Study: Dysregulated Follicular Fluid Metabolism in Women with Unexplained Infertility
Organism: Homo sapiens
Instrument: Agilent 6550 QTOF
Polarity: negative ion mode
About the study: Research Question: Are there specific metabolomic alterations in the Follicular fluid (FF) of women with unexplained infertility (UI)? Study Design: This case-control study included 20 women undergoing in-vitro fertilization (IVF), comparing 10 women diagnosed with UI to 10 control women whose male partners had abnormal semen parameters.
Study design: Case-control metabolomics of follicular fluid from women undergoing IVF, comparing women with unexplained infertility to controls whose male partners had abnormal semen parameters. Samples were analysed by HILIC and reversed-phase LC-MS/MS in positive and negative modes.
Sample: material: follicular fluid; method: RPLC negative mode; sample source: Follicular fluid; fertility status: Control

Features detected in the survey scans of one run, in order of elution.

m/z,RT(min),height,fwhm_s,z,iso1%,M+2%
136.8600,0.14,7.5e2,5,-,-,-
155.9060,0.16,7.1e2,51,-,-,-
291.0010,0.16,2.9e2,5,-,-,-
276.9859,0.19,4.7e2,10,-,-,-
150.9771,0.19,2.7e2,8,-,-,-
171.0134,0.21,4.5e2,4,-,-,-
232.9218,0.22,8.3e2,11,-,-,-
373.0008,0.22,4.8e2,7,-,-,-
308.9878,0.22,4.6e2,8,-,-,-
162.9959,0.24,5.4e2,7,-,-,-
296.9422,0.24,4.5e2,9,-,-,-
312.9031,0.26,6.3e2,8,-,-,-
121.0258,0.26,4.9e2,8,-,-,-
151.9157,0.26,3.8e2,8,-,-,-
278.9804,0.26,3.6e2,9,-,-,-
141.8837,0.27,1.4e3,18,-,-,-
186.9934,0.27,7.0e2,12,-,-,-
212.8526,0.27,6.0e2,13,-,-,-
236.8926,0.27,3.9e2,10,-,-,-
178.8546,0.27,3.0e2,7,-,-,-
258.9886,0.31,4.8e2,13,-,-,-
159.8554,0.32,6.2e2,10,-,-,-
253.8219,0.32,5.8e2,7,-,-,-
358.9886,0.32,3.5e2,15,-,-,-
135.8901,0.34,7.1e2,11,-,-,-
281.2423,0.36,4.9e2,6,-,-,-
158.9789,0.36,4.3e2,5,-,-,-
296.9922,0.36,3.7e2,6,-,-,-
170.8802,0.36,3.6e2,10,-,-,-
260.7803,0.37,6.6e2,23,-,-,-
226.9883,0.37,5.7e2,27,-,-,-
237.0870,0.37,3.9e2,9,-,-,-
257.9184,0.37,3.5e2,24,-,-,-
159.8411,0.39,9.6e2,10,-,-,-
118.0231,0.39,5.5e2,8,-,-,-
182.9800,0.39,3.1e2,13,-,-,-
154.9535,0.41,1.1e3,19,-,-,-
252.8922,0.41,5.5e2,18,-,-,-
120.9335,0.41,4.9e2,13,-,-,-
171.0135,0.41,4.6e2,19,-,-,-
315.8279,0.41,4.5e2,15,-,-,-
292.9770,0.41,4.4e2,13,-,-,-
173.8369,0.41,3.3e2,7,-,-,-
202.7980,0.42,5.6e2,24,-,-,-
142.9887,0.42,4.7e2,9,-,-,-
258.9939,0.42,3.6e2,9,-,-,-
258.9149,0.44,1.1e3,27,-,-,-
268.7908,0.44,7.5e2,21,-,-,-
192.8814,0.44,6.4e2,31,-,-,-
152.9720,0.44,5.7e2,12,-,-,-
158.9469,0.44,4.8e2,24,-,-,-
181.8937,0.44,4.4e2,23,-,-,-
144.9419,0.44,3.3e2,9,-,-,-
181.8332,0.44,2.9e2,6,-,-,-
202.8244,0.46,5.5e2,20,-,-,-
179.8358,0.46,5.5e2,10,-,-,-
128.9920,0.46,5.1e2,7,-,-,-
224.9922,0.46,4.5e2,21,-,-,-
178.8372,0.46,4.3e2,8,-,-,-
317.8231,0.46,3.7e2,19,-,-,-
222.8351,0.47,6.7e2,11,-,-,-
103.9156,0.47,5.3e2,17,-,-,-
268.9879,0.47,5.0e2,12,-,-,-
286.9881,0.47,4.3e2,12,-,-,-
284.9896,0.47,3.9e2,9,-,-,-
135.8905,0.51,7.5e2,14,-,-,-
236.9880,0.51,6.4e2,11,-,-,-
266.7912,0.51,6.4e2,15,-,-,-
264.7725,0.51,5.2e2,10,-,-,-
176.9141,0.51,5.1e2,10,-,-,-
306.9903,0.51,3.7e2,14,-,-,-
356.9127,0.53,4.9e2,21,-,-,-
268.9802,0.53,4.4e2,9,-,-,-
229.8684,0.53,3.3e2,10,-,-,-
150.8830,0.54,8.0e2,6,-,-,-
220.9792,0.54,6.4e2,20,-,-,-
256.9497,0.54,5.5e2,24,-,-,-
256.8137,0.54,5.3e2,8,-,-,-
186.9929,0.54,4.7e2,11,-,-,-
148.9456,0.54,3.6e2,5,-,-,-
298.8987,0.54,3.5e2,8,-,-,-
118.0263,0.56,9.1e2,13,-,-,-
114.9296,0.56,5.6e2,9,-,-,-
228.9856,0.56,5.2e2,41,-,-,-
312.9019,0.56,4.6e2,9,-,-,-
250.8902,0.56,4.1e2,8,-,-,-
198.9937,0.56,3.9e2,8,-,-,-
408.8889,0.56,3.5e2,12,-,-,-
234.9257,0.58,1.4e3,21,-,-,-
232.9245,0.58,9.7e2,6,-,-,-
218.9819,0.58,5.6e2,45,-,-,-
278.9863,0.58,4.0e2,7,-,-,-
202.9569,0.59,4.7e2,42,-,-,-
212.9652,0.59,3.7e2,20,-,-,-
130.9877,0.61,7.8e2,37,-,-,-
194.9235,0.61,5.2e2,28,-,-,-
146.9825,0.61,4.6e2,9,-,-,-
202.8010,0.61,4.3e2,5,-,-,-
154.9469,0.63,1.2e3,12,-,-,-
170.9404,0.63,9.1e2,22,-,-,-
331.9126,0.63,4.6e2,43,-,-,-
232.9774,0.63,3.9e2,12,-,-,-
254.9805,0.64,7.1e2,46,-,-,-
268.9075,0.64,6.5e2,46,-,-,-
194.9006,0.64,6.4e2,22,-,-,-
208.8407,0.64,4.7e2,10,-,-,-
262.9903,0.64,4.5e2,9,-,-,-
260.7761,0.66,6.4e2,17,-,-,-
312.9053,0.66,5.3e2,11,-,-,-
168.9869,0.66,5.2e2,16,-,-,-
194.9830,0.66,4.9e2,18,-,-,-
334.9899,0.66,4.2e2,16,-,-,-
276.9841,0.66,3.6e2,24,-,-,-
212.8524,0.66,3.4e2,7,-,-,-
252.9851,0.66,3.2e2,25,-,-,-
246.9763,0.66,3.2e2,12,-,-,-
207.0006,0.66,2.5e2,18,-,-,-
137.0201,0.69,3.3e2,14,-,-,-
230.9799,0.71,7.9e2,18,-,-,-
143.8630,0.71,5.2e2,6,-,-,-
308.9913,0.71,4.7e2,19,-,-,-
228.9553,0.73,6.7e2,19,-,-,-
236.9853,0.74,4.4e2,7,-,-,-
238.8915,0.74,3.2e2,7,-,-,-
204.9848,0.76,6.9e2,12,-,-,-
408.8918,0.76,5.7e2,14,-,-,-
178.8527,0.76,4.9e2,12,-,-,-
178.8356,0.76,4.7e2,16,-,-,-
214.9172,0.76,4.2e2,7,-,-,-
214.9903,0.76,4.1e2,12,-,-,-
246.9881,0.76,3.8e2,11,-,-,-
254.9313,0.78,8.2e2,14,-,-,-
180.9851,0.78,7.9e2,13,-,-,-
248.9875,0.78,5.0e2,10,-,-,-
356.9125,0.78,4.8e2,16,-,-,-
222.9182,0.78,4.5e2,10,-,-,-
146.9780,0.78,4.0e2,8,-,-,-
176.9120,0.78,4.0e2,12,-,-,-
156.9486,0.79,1.3e3,11,-,-,-
222.8378,0.79,7.7e2,23,-,-,-
202.7958,0.79,5.3e2,16,-,-,-
253.8197,0.79,4.9e2,20,-,-,-
274.9874,0.79,4.0e2,9,-,-,-
221.1138,0.79,3.1e2,8,-,-,-
163.8340,0.81,1.3e3,7,-,-,-
168.9420,0.81,9.4e2,12,-,-,-
121.0252,0.81,6.8e2,32,-,-,-
214.9199,0.81,5.5e2,10,-,-,-
166.9910,0.81,4.3e2,14,-,-,-
114.9294,0.81,3.8e2,7,-,-,-
284.9932,0.81,3.1e2,7,-,-,-
196.9396,0.83,4.3e2,10,-,-,-
250.9893,0.83,3.8e2,6,-,-,-
130.9881,0.85,7.2e2,9,-,-,-
296.9020,0.85,6.3e2,10,-,-,-
186.9930,0.85,4.7e2,10,-,-,-
356.9931,0.85,3.2e2,20,-,-,-
159.8419,0.86,1.1e3,19,-,-,-
232.9206,0.86,1.0e3,8,-,-,-
216.9846,0.86,5.3e2,17,-,-,-
264.9850,0.86,5.0e2,10,-,-,-
358.9902,0.86,4.2e2,9,-,-,-
152.9923,0.86,3.6e2,7,-,-,-
216.9168,0.86,3.4e2,7,-,-,-
242.9803,0.90,7.9e2,33,-,-,-
498.2592,0.90,7.8e2,8,-,-,-
254.9343,0.90,7.3e2,6,-,-,-
192.9824,0.90,6.0e2,5,-,-,-
296.9454,0.90,4.6e2,10,-,-,-
266.9818,0.91,6.1e2,13,-,-,-
308.9893,0.91,4.6e2,9,-,-,-
215.8634,0.91,4.3e2,10,-,-,-
279.8508,0.91,4.2e2,13,-,-,-
212.8876,0.91,3.8e2,11,-,-,-
209.8287,0.93,6.9e2,19,-,-,-
152.9733,1.17,4.6e3,24,-,-,-
124.0037,1.17,1.9e3,25,-,-,-
124.9873,1.17,1.6e3,29,-,-,-
629.0510,1.24,4.3e3,16,-,-,-
127.0467,1.24,4.0e3,20,-,-,-
349.0955,1.24,3.6e3,16,-,-,-
689.0053,1.24,3.6e3,22,-,-,-
131.0777,1.24,3.4e3,20,-,-,-
687.0095,1.24,3.3e3,16,-,-,-
203.0136,1.24,3.3e3,16,-,-,-
363.0288,1.24,3.1e3,20,-,-,-
313.0136,1.24,2.5e3,25,-,-,-
417.1446,1.24,2.5e3,16,-,-,-
370.9701,1.24,1.5e3,28,-,-,-
786.9506,1.30,5.4e3,16,-,-,-
129.0510,1.30,4.9e3,20,-,-,-
469.9179,1.30,2.3e3,16,-,-,-
427.0930,1.30,1.6e3,16,-,-,-
538.8936,1.30,1.4e3,18,-,-,-
333.0044,1.30,8.8e2,24,-,-,-
697.0472,1.37,4.3e3,18,-,-,-
554.8837,1.37,3.5e3,28,-,-,-
623.0749,1.37,3.1e3,18,-,-,-
173.0983,1.37,2.8e3,29,-,-,-
699.0404,1.37,2.5e3,18,-,-,-
757.0037,1.37,2.4e3,14,-,-,-
899.1630,1.37,2.4e3,16,-,-,-
814.9606,1.37,2.3e3,12,-,-,-
187.0060,1.37,2.1e3,16,-,-,-
679.0343,1.37,2.0e3,21,-,-,-
681.0349,1.37,1.9e3,14,-,-,-
812.9609,1.37,1.8e3,12,-,-,-
267.0680,1.37,1.8e3,30,-,-,-
610.8462,1.37,1.7e3,17,-,-,-
343.9864,1.37,1.3e3,18,-,-,-
333.1016,1.37,1.2e3,38,-,-,-
496.9261,1.44,4.7e3,21,-,-,-
335.0497,1.44,3.7e3,17,-,-,-
416.9825,1.44,3.5e3,20,-,-,-
552.8853,1.44,3.2e3,14,-,-,-
621.0777,1.44,3.0e3,21,-,-,-
483.1806,1.44,2.4e3,24,-,-,-
612.8416,1.44,2.3e3,14,-,-,-
178.0456,1.44,2.1e3,24,-,-,-
211.9959,1.44,2.0e3,31,-,-,-
647.0919,1.44,1.9e3,16,-,-,-
683.0584,1.44,1.6e3,21,-,-,-
153.0140,1.44,1.4e3,29,-,-,-
452.9451,1.44,1.4e3,17,-,-,-
578.8994,1.44,1.4e3,17,-,-,-
705.0500,1.44,1.3e3,16,-,-,-
186.9241,1.44,1.3e3,25,-,-,-
296.8056,1.44,1.1e3,27,-,-,-
195.0466,1.44,1.1e3,27,-,-,-
338.9978,1.44,7.0e2,18,-,-,-
176.8951,1.50,5.3e3,34,-,-,-
625.1060,1.50,3.1e3,24,-,-,-
444.9736,1.50,3.1e3,20,-,-,-
418.9616,1.50,2.4e3,20,-,-,-
318.8242,1.50,2.2e3,26,-,-,-
398.1873,1.50,2.1e3,16,-,-,-
313.0732,1.50,2.0e3,27,-,-,-
683.1286,1.50,2.0e3,34,-,-,-
520.9433,1.50,1.8e3,23,-,-,-
478.9161,1.50,1.7e3,19,-,-,-
281.0624,1.50,1.7e3,15,-,-,-
204.0781,1.50,1.7e3,31,-,-,-
661.1469,1.50,1.7e3,28,-,-,-
387.0135,1.50,1.6e3,18,-,-,-
502.9314,1.50,1.4e3,20,-,-,-
430.9543,1.50,1.4e3,15,-,-,-
117.0503,1.50,1.2e3,34,-,-,-
440.9673,1.50,9.5e2,19,-,-,-
164.9415,1.50,9.4e2,26,-,-,-
376.7815,1.50,9.4e2,25,-,-,-
556.9229,1.50,8.7e2,15,-,-,-
232.9261,1.50,8.5e2,30,-,-,-
378.7798,1.50,8.2e2,23,-,-,-
574.0572,1.50,8.1e2,18,-,-,-
332.9986,1.50,8.0e2,34,-,-,-
192.9840,1.50,7.9e2,36,-,-,-
275.8168,1.54,4.5e3,31,-,-,-
422.9910,1.54,4.3e3,22,1,15,-
362.9992,1.54,4.2e3,25,1,17,-
142.0610,1.54,1.9e3,23,-,-,-
420.9582,1.54,1.8e3,21,-,-,-
130.0618,1.54,1.4e3,10,-,-,-
144.0412,1.54,1.2e3,37,-,-,-
741.0850,1.54,1.2e3,26,-,-,-
504.9310,1.54,1.0e3,12,-,-,-
320.8223,1.54,9.2e2,26,-,-,-
491.1805,1.54,9.1e2,12,-,-,-
254.9813,1.54,9.0e2,37,-,-,-
264.9858,1.54,9.0e2,18,-,-,-
506.9611,1.54,7.9e2,14,-,-,-
598.9231,1.54,7.7e2,30,-,-,-
528.9444,1.54,7.6e2,15,-,-,-
376.9834,1.54,7.5e2,12,-,-,-
462.8992,1.54,7.2e2,12,-,-,-
273.8196,1.59,4.9e3,34,-,-,-
236.8496,1.59,4.4e3,31,-,-,-
294.8074,1.59,2.1e3,29,-,-,-
292.8091,1.59,1.9e3,30,-,-,-
346.9838,1.59,1.7e3,65,-,-,-
185.1129,1.59,1.4e3,12,-,-,-
596.9244,1.59,1.1e3,22,-,-,-
130.9888,1.59,9.8e2,22,-,-,-
384.0253,1.59,8.6e2,21,-,-,-
292.9778,1.59,7.3e2,21,-,-,-
350.0731,1.59,5.8e2,8,-,-,-
482.0111,1.63,1.2e3,20,-,-,-
181.8324,1.63,1.1e3,35,-,-,-
297.1273,1.63,8.1e2,22,-,-,-
154.9878,1.63,6.4e2,27,-,-,-
425.0502,1.63,6.4e2,28,-,-,-
504.9898,1.63,5.3e2,15,-,-,-
364.0335,1.63,4.9e2,10,-,-,-
284.0600,1.65,4.4e3,33,1,19,-
336.0562,1.65,2.6e3,24,1,23,-
352.7647,1.65,1.6e3,27,-,-,-
266.9817,1.65,9.4e2,42,-,-,-
600.9500,1.65,9.1e2,24,-,-,-
340.9958,1.65,8.8e2,55,-,-,-
272.7918,1.65,6.9e2,11,-,-,-
162.9973,1.65,6.4e2,12,-,-,-
491.0340,1.65,6.1e2,7,-,-,-
117.9642,1.65,5.1e2,15,-,-,-
172.8327,1.67,2.7e3,10,-,-,-
542.9971,1.67,2.6e3,27,1,23,18
319.0112,1.67,1.5e3,20,-,-,-
312.8116,1.67,7.5e2,21,-,-,-
443.9749,1.67,6.6e2,16,-,-,-
288.7897,1.67,6.0e2,48,-,-,-
314.8718,1.67,5.4e2,13,-,-,-
522.8569,1.67,4.5e2,11,-,-,-
408.7276,1.67,4.0e2,9,-,-,-
445.0297,1.67,3.8e2,13,-,-,-
362.0347,1.68,3.6e3,37,1,32,-
172.8754,1.68,2.0e3,43,-,-,-
178.8921,1.68,1.9e3,38,-,-,-
483.0046,1.68,1.8e3,30,1,26,-
538.9671,1.68,1.4e3,37,-,-,-
441.9748,1.68,1.1e3,31,-,-,-
341.0024,1.68,1.0e3,22,-,-,-
280.9790,1.68,9.4e2,23,-,-,-
521.0171,1.68,8.8e2,28,-,-,-
218.9836,1.68,6.7e2,16,-,-,-
380.0503,1.68,6.3e2,31,-,-,-
274.0554,1.68,6.2e2,20,-,-,-
101.9504,1.68,6.0e2,29,-,-,-
530.8618,1.68,5.7e2,11,-,-,-
149.9973,1.68,5.4e2,14,-,-,-
321.0029,1.68,5.2e2,8,-,-,-
622.9397,1.68,5.1e2,18,-,-,-
337.0115,1.68,5.0e2,13,-,-,-
179.8355,1.70,1.6e3,36,-,-,-
254.8498,1.70,1.4e3,21,-,-,-
540.9660,1.70,1.0e3,24,-,-,-
262.8622,1.70,9.9e2,17,-,-,-
230.9828,1.70,8.1e2,36,-,-,-
138.9150,1.70,7.8e2,20,-,-,-
186.8512,1.70,7.5e2,47,-,-,-
502.9912,1.70,6.3e2,24,-,-,-
434.7408,1.70,5.3e2,15,-,-,-
170.8783,1.75,4.8e3,42,-,-,-
481.0092,1.75,4.3e3,34,-,-,-
180.9844,1.75,1.2e3,37,-,-,-
166.9189,1.75,9.5e2,123,-,-,-
180.9074,1.75,8.4e2,19,-,-,-
345.0730,1.75,8.3e2,20,-,-,-
220.9762,1.75,8.0e2,26,-,-,-
404.9425,1.75,6.4e2,43,-,-,-
602.9510,1.75,5.3e2,14,-,-,-
212.8649,1.79,1.1e3,22,-,-,-
236.9064,1.79,8.5e2,16,-,-,-
167.8996,1.79,7.2e2,36,-,-,-
188.8491,1.79,4.9e2,36,-,-,-
312.9140,1.79,4.6e2,14,-,-,-
380.8142,1.79,4.3e2,9,-,-,-
228.8359,1.81,2.2e3,42,-,-,-
312.8764,1.81,7.5e2,18,-,-,-
186.9970,1.81,5.7e2,21,-,-,-
258.8150,1.81,5.6e2,17,-,-,-
210.9458,1.81,5.2e2,17,-,-,-
425.1609,1.81,4.7e2,9,-,-,-
185.1165,1.83,1.2e3,27,-,-,-
136.8590,1.83,9.3e2,42,-,-,-
142.9890,1.83,7.0e2,49,-,-,-
379.0660,1.83,6.0e2,13,-,-,-
374.9921,1.83,5.0e2,12,-,-,-
230.8334,1.84,1.6e3,43,-,-,-
348.9817,1.84,1.3e3,61,-,-,-
242.9816,1.84,9.1e2,50,-,-,-
152.9744,1.84,7.7e2,6,-,-,-
204.9807,1.84,6.2e2,12,-,-,-
278.9790,1.84,5.3e2,11,-,-,-
194.9219,1.84,4.7e2,16,-,-,-
176.0180,1.84,3.5e2,20,-,-,-
134.8618,1.86,2.4e3,77,-,-,-
132.8638,1.86,2.3e3,73,-,-,-
286.7933,1.86,6.0e2,30,-,-,-
173.8373,1.86,5.1e2,19,-,-,-
202.0187,1.86,4.9e2,13,-,-,-
355.9934,1.86,4.6e2,21,-,-,-
306.9933,1.86,4.5e2,15,-,-,-
366.9959,1.86,4.4e2,13,-,-,-
126.9986,1.86,2.8e2,15,-,-,-
212.8710,1.90,1.0e3,15,-,-,-
268.9785,1.90,7.4e2,43,-,-,-
258.8113,1.90,6.9e2,11,-,-,-
118.9340,1.90,6.8e2,18,-,-,-
248.9868,1.90,6.2e2,13,-,-,-
268.9960,1.90,5.7e2,12,-,-,-
276.9882,1.90,5.1e2,13,-,-,-
400.9956,1.90,4.1e2,33,-,-,-
190.9895,1.90,4.1e2,17,-,-,-
354.0538,1.94,2.2e3,15,-,-,-
409.9785,1.94,6.6e2,19,-,-,-
265.8439,1.94,6.0e2,14,-,-,-
264.9871,1.94,5.8e2,17,-,-,-
406.9407,1.94,5.3e2,35,-,-,-
209.8277,1.94,4.9e2,18,-,-,-
392.9947,1.94,4.8e2,13,-,-,-
308.9910,1.94,4.2e2,22,-,-,-
302.0923,1.99,2.5e3,18,-,-,-
